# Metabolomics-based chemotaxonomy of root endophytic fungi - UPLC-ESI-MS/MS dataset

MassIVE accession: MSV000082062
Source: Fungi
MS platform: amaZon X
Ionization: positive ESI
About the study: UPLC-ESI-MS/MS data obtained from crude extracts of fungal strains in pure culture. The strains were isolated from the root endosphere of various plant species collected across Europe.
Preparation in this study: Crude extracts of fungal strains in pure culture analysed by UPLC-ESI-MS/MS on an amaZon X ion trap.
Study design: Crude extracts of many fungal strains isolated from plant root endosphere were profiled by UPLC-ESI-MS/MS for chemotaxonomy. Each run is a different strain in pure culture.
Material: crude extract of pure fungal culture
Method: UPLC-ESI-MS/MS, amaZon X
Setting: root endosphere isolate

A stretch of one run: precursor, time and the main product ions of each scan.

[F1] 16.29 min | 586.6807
Mass,INTENSITY
530.1918,100
474.1331,54
531.1912,24
568.1697,16
475.2881,16
469.1187,14
371.8918,12
338.9910,9
476.0829,8
569.0847,8
530.5042,8
475.0130,6
372.0315,6
540.7750,6

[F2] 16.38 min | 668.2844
Mass,INTENSITY
587.2705,100
586.3108,48
595.2098,28
597.2096,27
555.1465,26
649.4921,26
439.1469,25
243.0847,24
559.1470,22
610.2712,20
434.9991,20
437.1464,20
563.3032,19
469.1780,17

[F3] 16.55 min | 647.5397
Mass,INTENSITY
527.2394,100
528.2059,29
565.2659,10
543.0197,10
483.1484,7
395.0218,7
525.8656,6
367.0843,6
480.1159,5
235.0218,5
481.1158,5
589.3967,4
309.0216,4
544.1784,4

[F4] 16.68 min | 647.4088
Mass,INTENSITY
527.2598,100
528.1956,20
264.9346,11
567.2144,9
544.2047,8
483.0927,7
566.2507,7
565.1793,6
645.2955,6
529.1931,6
628.7720,6
524.0530,5
543.1160,5
439.0245,4

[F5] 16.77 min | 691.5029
Mass,INTENSITY
571.3033,100
572.3405,45
573.2933,11
631.3836,8
612.0744,6
608.4894,4
611.1913,4
588.2585,3
545.0845,3
674.3655,3
506.9906,3
625.0219,3
406.7723,3
608.2665,3

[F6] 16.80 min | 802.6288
Mass,INTENSITY
409.0227,100
603.2094,93
505.1858,69
524.2672,63
795.5175,63
719.4181,62
539.3344,62
783.8726,56
438.1156,49
388.9594,47
669.3032,46
447.1216,44
577.4597,43
496.6806,43

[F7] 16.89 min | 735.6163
Mass,INTENSITY
615.3536,100
616.3806,52
653.1556,15
617.4490,9
654.4305,6
699.3968,5
689.4130,4
453.0561,4
653.3088,4
623.2706,4
607.4323,4
654.0892,3
662.1301,3
561.1157,3

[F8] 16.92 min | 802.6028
Mass,INTENSITY
789.9285,100
554.8999,100
524.6999,98
678.4977,98
640.4310,89
603.2941,86
583.3972,86
677.2977,68
787.0845,60
795.5757,59
437.5328,56
562.9199,55
791.1468,50
800.7734,50

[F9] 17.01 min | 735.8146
Mass,INTENSITY
615.3546,100
616.3444,37
617.3502,9
647.3353,4
655.4470,4
654.2538,4
653.4338,3
722.5239,3
657.3517,2
611.3596,2
652.7408,2

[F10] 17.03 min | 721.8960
Mass,INTENSITY
397.0604,100
398.0079,18
699.8032,16
703.9050,15
558.3762,11
703.1498,11
641.0307,8
268.9593,8
434.8972,7
666.4909,6
599.3343,5
619.1785,5
638.7720,5
704.5537,5

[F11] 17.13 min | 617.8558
Mass,INTENSITY
537.1906,100
531.3032,84
305.9597,61
613.1777,56
362.1159,45
499.2524,43
536.1675,39
577.7405,36
380.1437,35
599.5568,32
593.3656,30
537.7712,30
568.7081,29
581.3962,28

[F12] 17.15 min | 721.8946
Mass,INTENSITY
397.0703,100
605.2406,19
398.0823,17
576.2734,16
703.2424,13
675.4595,12
641.2125,11
388.9913,11
639.2094,10
335.9175,10
652.3889,9
640.8807,9
466.2097,7
637.8655,7

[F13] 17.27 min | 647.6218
Mass,INTENSITY
591.3656,100
386.2376,96
487.8969,61
190.0528,59
234.8970,59
442.1476,58
565.0157,55
349.9990,54
311.0544,49
589.4282,49
629.0847,47
507.2716,39
548.3028,35
567.0522,35
